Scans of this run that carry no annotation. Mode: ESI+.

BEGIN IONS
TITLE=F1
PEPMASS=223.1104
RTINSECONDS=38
91.0578 7
117.0604 7
119.0781 13
120.0836 100
136.9204 7
149.0591 6
158.1022 8
159.1051 6
159.9696 5
163.0467 6
164.0699 5
172.0973 5
176.0670 6
176.1088 59
177.1111 7
203.0683 6
216.9904 7
223.1124 30
END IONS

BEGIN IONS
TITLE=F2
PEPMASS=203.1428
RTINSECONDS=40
86.1032 20
87.0463 6
99.0266 7
112.1179 12
129.0973 6
132.1045 100
134.9897 7
150.1198 7
152.9855 5
157.1376 12
158.1180 6
165.0421 6
173.1304 6
178.9662 10
184.9691 5
186.0803 5
197.0391 8
203.1428 87
END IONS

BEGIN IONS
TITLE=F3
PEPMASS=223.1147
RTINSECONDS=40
118.0700 5
119.0756 16
120.0851 15
121.0861 2
143.0838 3
154.9469 2
158.0992 22
166.0791 3
176.1098 100
177.1117 10
185.9678 2
END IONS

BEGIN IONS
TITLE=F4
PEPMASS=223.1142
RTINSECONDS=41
103.0538 2
105.0704 2
107.0425 2
118.0692 5
119.0749 7
120.0872 12
144.0764 2
158.1019 20
174.0775 2
176.1104 100
177.1118 10
183.1017 3
210.9599 2
223.1151 5
END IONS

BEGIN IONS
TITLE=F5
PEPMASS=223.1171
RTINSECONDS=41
100.8953 3
110.0758 3
118.0816 2
119.0800 10
120.0857 16
130.0694 8
143.0755 2
144.0832 3
156.0621 2
158.1004 20
176.1087 100
176.9938 3
177.1116 10
180.1238 2
201.1623 3
210.9729 2
211.0499 2
223.1174 19
END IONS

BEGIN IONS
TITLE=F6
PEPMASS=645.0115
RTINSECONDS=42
174.8836 20
251.9556 18
309.8247 24
311.9469 25
333.1329 23
355.2213 18
365.0454 21
444.2492 32
451.9675 20
464.8486 19
486.1851 23
546.6279 27
554.0676 20
574.4526 26
588.2689 20
595.8968 17
615.4330 20
645.0173 100
END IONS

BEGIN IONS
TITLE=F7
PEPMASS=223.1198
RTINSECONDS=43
81.0403 2
91.0578 2
99.9912 3
116.0763 2
118.0695 2
119.0766 7
120.0819 10
130.0686 2
158.0989 27
159.0997 5
159.9735 3
176.1100 100
177.1111 14
188.1258 3
223.1178 4
END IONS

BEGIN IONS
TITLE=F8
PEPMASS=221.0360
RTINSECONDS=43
84.9634 7
86.1016 5
105.0519 5
118.0693 9
119.0512 6
119.0767 32
136.9777 5
143.0752 7
148.1168 7
157.0930 5
158.0714 5
158.0990 30
159.1026 6
174.0467 5
174.8883 5
176.1109 100
177.1133 15
209.0683 5
END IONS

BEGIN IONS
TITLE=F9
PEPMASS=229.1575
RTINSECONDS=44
84.0865 6
86.1023 100
116.0750 33
123.0887 6
131.0038 8
138.0657 6
163.9464 6
166.0582 7
170.0185 6
170.0853 7
181.9547 8
186.0225 9
186.9515 8
201.9988 8
205.0012 6
206.0949 9
212.1236 7
229.1559 40
END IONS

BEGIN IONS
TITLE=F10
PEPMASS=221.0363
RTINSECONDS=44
77.0448 6
102.0457 4
118.0671 5
119.0757 12
132.0864 5
143.0770 12
147.0456 4
148.0932 5
158.0757 6
158.0976 38
168.1310 5
175.0343 4
175.1102 7
176.1121 100
177.0948 9
186.0820 5
189.2422 6
203.0701 6
END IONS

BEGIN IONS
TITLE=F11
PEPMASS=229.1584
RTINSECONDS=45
86.1019 100
95.0532 8
116.0753 42
117.0851 11
128.9530 9
131.0864 12
132.0998 9
153.1250 9
156.9674 7
159.9761 7
163.9429 12
165.1008 8
193.1030 7
204.9832 10
207.0072 8
207.9675 8
213.1868 9
229.1557 24
END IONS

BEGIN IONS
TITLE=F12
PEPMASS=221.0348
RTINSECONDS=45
102.9734 8
117.0593 8
119.0774 40
120.0825 8
131.0542 6
143.0675 10
148.0482 8
157.0306 7
158.0983 27
175.7846 7
175.8577 7
176.1101 100
177.1179 8
178.9750 7
191.0285 8
203.1423 7
211.0471 8
221.0368 14
END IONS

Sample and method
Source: Homo sapiens
Instrument: impact
Method: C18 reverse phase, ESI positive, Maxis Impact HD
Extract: ethanol-water (9:1)
Time: day 2
Material: feces
Clinical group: healthy
Dataset: Malawi Legume Study
Keywords: Stool, metabolomics
Repository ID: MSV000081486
